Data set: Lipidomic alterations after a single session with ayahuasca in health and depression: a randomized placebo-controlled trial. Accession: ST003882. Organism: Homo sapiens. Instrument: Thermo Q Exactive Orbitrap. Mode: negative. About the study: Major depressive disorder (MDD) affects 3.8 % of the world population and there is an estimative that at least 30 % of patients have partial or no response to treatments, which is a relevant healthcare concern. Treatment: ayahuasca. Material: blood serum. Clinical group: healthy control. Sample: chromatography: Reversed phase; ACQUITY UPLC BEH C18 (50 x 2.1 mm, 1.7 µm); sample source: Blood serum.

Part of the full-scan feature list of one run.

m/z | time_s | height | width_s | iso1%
465.3518 | 633 | 2.2e5 | 17 | -
124.8492 | 633 | 1.9e5 | 7 | -
494.8991 | 634 | 4.7e5 | 28 | -
276.9431 | 634 | 4.6e5 | 38 | -
291.0078 | 634 | 4.6e5 | 39 | -
353.9295 | 634 | 3.5e5 | 29 | -
339.3269 | 634 | 3.0e5 | 9 | -
557.3005 | 634 | 2.9e5 | 7 | -
198.9755 | 634 | 2.9e5 | 4 | -
382.3775 | 634 | 2.8e5 | 9 | -
101.0608 | 634 | 2.8e5 | 11 | -
751.3065 | 634 | 2.7e5 | 11 | -
397.9311 | 634 | 2.6e5 | 21 | -
228.0454 | 634 | 2.6e5 | 7 | -
436.8580 | 634 | 2.1e5 | 6 | -
621.2077 | 634 | 3.9e5 | 26 | -
350.8502 | 634 | 3.7e5 | 29 | -
372.8864 | 634 | 3.6e5 | 46 | -
561.4520 | 634 | 3.5e5 | 3 | -
435.8612 | 634 | 3.1e5 | 11 | -
447.3337 | 634 | 2.7e5 | 13 | -
674.3497 | 635 | 4.7e5 | 24 | -
396.9832 | 635 | 4.1e5 | 28 | -
336.9521 | 635 | 4.0e5 | 29 | -
563.2764 | 635 | 3.1e5 | 11 | -
743.3354 | 635 | 3.1e5 | 24 | -
534.8211 | 635 | 2.4e5 | 15 | -
358.9620 | 635 | 2.1e5 | 6 | -
256.9461 | 636 | 4.2e5 | 41 | -
312.8991 | 636 | 4.1e5 | 33 | -
408.8701 | 636 | 4.0e5 | 39 | -
950.6104 | 636 | 4.0e5 | 31 | -
572.8767 | 636 | 3.8e5 | 46 | -
442.9801 | 636 | 3.4e5 | 45 | -
417.3225 | 636 | 3.1e5 | 14 | -
209.9342 | 636 | 2.6e5 | 24 | -
243.1238 | 636 | 2.5e5 | 3 | -
174.9925 | 636 | 2.4e5 | 6 | -
707.6560 | 636 | 2.4e5 | 8 | -
870.6152 | 637 | 3.6e5 | 26 | -
667.3162 | 637 | 4.1e5 | 15 | -
156.9441 | 637 | 3.8e5 | 42 | -
510.9184 | 637 | 3.2e5 | 53 | -
329.1609 | 637 | 3.0e5 | 10 | -
301.0108 | 637 | 2.9e5 | 33 | -
572.8228 | 638 | 2.8e5 | 11 | -
401.9995 | 638 | 2.3e5 | 6 | -
545.4577 | 639 | 3.8e5 | 4 | -
209.0044 | 639 | 3.7e5 | 37 | -
361.1872 | 639 | 3.3e5 | 20 | -
338.9138 | 639 | 2.6e5 | 7 | -
327.2544 | 639 | 2.1e5 | 5 | -
285.2711 | 639 | 2.0e5 | 5 | -
491.2455 | 639 | 1.7e5 | 5 | -
689.5577 | 639 | 3.9e5 | 49 | -
484.3127 | 639 | 3.0e5 | 16 | -
675.3478 | 639 | 2.2e5 | 6 | -
657.3171 | 639 | 2.1e5 | 9 | -
389.2907 | 639 | 1.7e5 | 5 | -
355.0108 | 640 | 4.6e5 | 41 | -
643.5551 | 640 | 4.0e5 | 32 | -
711.3040 | 640 | 3.8e5 | 27 | -
314.9157 | 640 | 3.7e5 | 36 | -
608.4540 | 640 | 3.6e5 | 4 | -
556.8570 | 640 | 3.2e5 | 18 | -
639.2645 | 640 | 2.8e5 | 23 | -
820.5983 | 640 | 2.8e5 | 25 | -
217.0888 | 640 | 2.7e5 | 28 | -
403.1971 | 640 | 2.7e5 | 11 | -
686.5692 | 640 | 2.6e5 | 6 | -
224.0234 | 640 | 2.6e5 | 16 | -
141.0615 | 640 | 2.4e5 | 18 | -
345.2280 | 640 | 2.3e5 | 4 | -
569.3550 | 640 | 2.2e5 | 7 | -
437.2763 | 640 | 2.1e5 | 11 | -
283.1916 | 640 | 2.1e5 | 4 | -
485.3078 | 641 | 4.7e5 | 22 | -
472.9171 | 641 | 3.4e5 | 36 | -
761.7023 | 641 | 3.3e5 | 6 | -
483.0017 | 641 | 3.2e5 | 53 | -
478.9858 | 641 | 3.1e5 | 10 | -
229.1081 | 641 | 2.6e5 | 6 | -
242.2208 | 641 | 2.5e5 | 6 | -
268.9016 | 641 | 2.1e5 | 13 | -
365.0319 | 641 | 4.0e5 | 57 | -
769.3672 | 641 | 3.4e5 | 11 | -
466.4714 | 641 | 2.9e5 | 11 | -
621.0016 | 641 | 2.8e5 | 26 | -
216.0045 | 641 | 2.7e5 | 8 | -
727.2830 | 641 | 2.5e5 | 10 | -
350.9480 | 641 | 2.4e5 | 24 | -
726.2855 | 641 | 2.3e5 | 6 | -
178.1238 | 641 | 2.2e5 | 9 | -
315.1811 | 641 | 2.2e5 | 5 | -
183.1026 | 641 | 1.7e5 | 8 | -
203.9908 | 642 | 3.6e5 | 40 | -
334.9386 | 642 | 2.8e5 | 23 | -
257.0521 | 642 | 2.5e5 | 20 | -
403.2342 | 642 | 2.3e5 | 9 | -
199.1341 | 642 | 1.8e5 | 7 | -
